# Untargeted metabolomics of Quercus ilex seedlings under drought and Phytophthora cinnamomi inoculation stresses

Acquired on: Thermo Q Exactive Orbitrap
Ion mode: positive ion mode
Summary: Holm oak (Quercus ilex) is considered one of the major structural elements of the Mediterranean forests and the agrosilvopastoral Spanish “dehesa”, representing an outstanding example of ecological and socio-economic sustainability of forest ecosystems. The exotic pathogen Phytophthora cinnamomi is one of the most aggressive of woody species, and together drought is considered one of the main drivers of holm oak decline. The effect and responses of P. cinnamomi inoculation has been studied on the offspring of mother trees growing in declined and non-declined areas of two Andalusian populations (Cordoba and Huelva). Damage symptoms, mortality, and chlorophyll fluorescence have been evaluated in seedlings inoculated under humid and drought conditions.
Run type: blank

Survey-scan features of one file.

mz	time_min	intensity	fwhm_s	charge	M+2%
725.3649	10.01	1.2e6	2	1	-
227.2001	10.01	5.3e5	3	-	-
181.0013	10.01	2.7e5	9	-	-
104.1068	10.01	2.3e5	10	-	-
267.1199	10.01	2.3e5	3	-	-
319.2239	10.01	1.2e6	4	1	-
329.1716	10.01	7.3e5	4	-	-
256.2994	10.01	3.4e5	3	-	-
286.3100	10.01	3.1e5	5	-	-
152.0455	10.01	2.2e5	2	-	-
209.1896	10.01	2.1e5	2	-	-
141.0498	10.02	2.2e5	12	-	-
133.0393	10.02	2.2e5	3	-	-
392.3125	10.02	2.2e5	2	-	-
311.2573	10.02	2.2e5	2	-	-
355.3677	10.03	1.5e6	3	1	-
311.2188	10.03	7.0e5	3	-	-
267.1926	10.03	6.7e5	2	-	-
357.1463	10.03	2.6e5	2	-	-
151.0961	10.03	2.3e5	9	-	-
321.2187	10.03	2.1e5	10	-	-
227.1247	10.03	2.1e5	6	-	-
242.2837	10.04	1.9e6	3	1	-
250.2136	10.04	4.4e5	2	-	-
201.1132	10.04	3.4e5	5	-	-
160.9528	10.04	2.1e5	2	-	-
228.2319	10.05	6.4e5	3	-	-
323.2188	10.05	5.3e5	3	-	-
327.2504	10.05	3.7e5	7	-	-
133.0395	10.05	2.2e5	2	-	-
283.2239	10.05	6.6e5	3	-	-
371.2762	10.05	3.5e5	3	-	-
415.3022	10.05	3.4e5	2	-	-
395.2760	10.05	3.0e5	3	-	-
153.0906	10.05	2.4e5	6	-	-
169.0465	10.05	2.4e5	7	-	-
269.0970	10.05	2.2e5	7	-	-
162.9068	10.06	3.2e5	61	-	-
443.2042	10.07	3.0e5	1	-	-
128.9868	10.07	2.4e5	3	-	-
